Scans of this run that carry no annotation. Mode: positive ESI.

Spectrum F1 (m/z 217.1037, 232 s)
strong (>30%): 217.1044
medium (5-30%): 172.9544 194.9458 80.9491 173.0825 203.1450
weak (<5%): 155.0723 130.0331 83.9234

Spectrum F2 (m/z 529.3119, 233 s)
strong (>30%): 529.3112 429.2225 260.1125
medium (5-30%): 123.1185 382.2216 220.0848 430.2321 389.1966 140.0694
weak (<5%): 81.0711 360.2071 203.0582 84.0455 390.2018

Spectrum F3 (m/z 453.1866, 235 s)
strong (>30%): 453.1880
medium (5-30%): 413.2652
weak (<5%): 102.0924 123.1181

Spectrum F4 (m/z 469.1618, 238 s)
strong (>30%): 469.1634
medium (5-30%): 102.0926 123.1182 140.0695
weak (<5%): 241.1684 84.0824 115.0414 232.9803 155.0596

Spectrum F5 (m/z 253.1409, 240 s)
strong (>30%): 195.1391 90.9778 197.1183 95.0865 207.1412 86.0612 123.0433 107.0867 81.0709 99.9888 103.9101 213.9259 131.9942 125.0341

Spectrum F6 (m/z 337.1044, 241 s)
strong (>30%): 337.1037
medium (5-30%): 149.0728 123.1182 296.1539 110.9520 217.8819 302.2013 123.0424 84.0820 85.9947

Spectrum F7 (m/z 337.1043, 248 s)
strong (>30%): 337.1036
medium (5-30%): 149.0729 155.0332 296.1558 291.1237 202.1096 123.1174

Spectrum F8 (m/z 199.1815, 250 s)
strong (>30%): 128.9509 146.9613 158.9613 199.1804 135.9454 153.9560 100.0761
medium (5-30%): 176.9743 114.9718 125.0027 88.9690 125.9611 83.0867 81.0712

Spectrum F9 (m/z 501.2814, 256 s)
strong (>30%): 501.2797 332.1765 123.1185
medium (5-30%): 454.2884 156.1404 299.1273 100.0772 140.0696 84.0459 300.6717 245.1342 137.0975

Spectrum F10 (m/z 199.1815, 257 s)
strong (>30%): 128.9509 146.9613 158.9615 199.1810 153.9580 135.9453 100.0761
medium (5-30%): 176.9746 125.0027 114.9718 88.9690 125.9625 155.9770 81.0713

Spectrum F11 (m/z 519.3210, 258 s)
strong (>30%): 102.0918 519.3198
medium (5-30%): 123.1185 136.0540 483.3500
weak (<5%): 81.0712 84.0820 103.0958 184.1711 513.5428 222.0220

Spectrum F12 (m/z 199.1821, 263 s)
strong (>30%): 128.9509 146.9613 158.9615 199.1815 135.9472 100.0761 153.9579
medium (5-30%): 176.9745 125.0028 125.9612 114.9719 88.9690 81.0712 107.0869

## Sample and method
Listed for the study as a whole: Homo sapiens, environmental samples
Acquired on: Orbitrap (Q-Exactive)
Study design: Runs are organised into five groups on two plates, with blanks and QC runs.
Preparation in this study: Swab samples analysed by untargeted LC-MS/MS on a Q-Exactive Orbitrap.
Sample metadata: material: swab
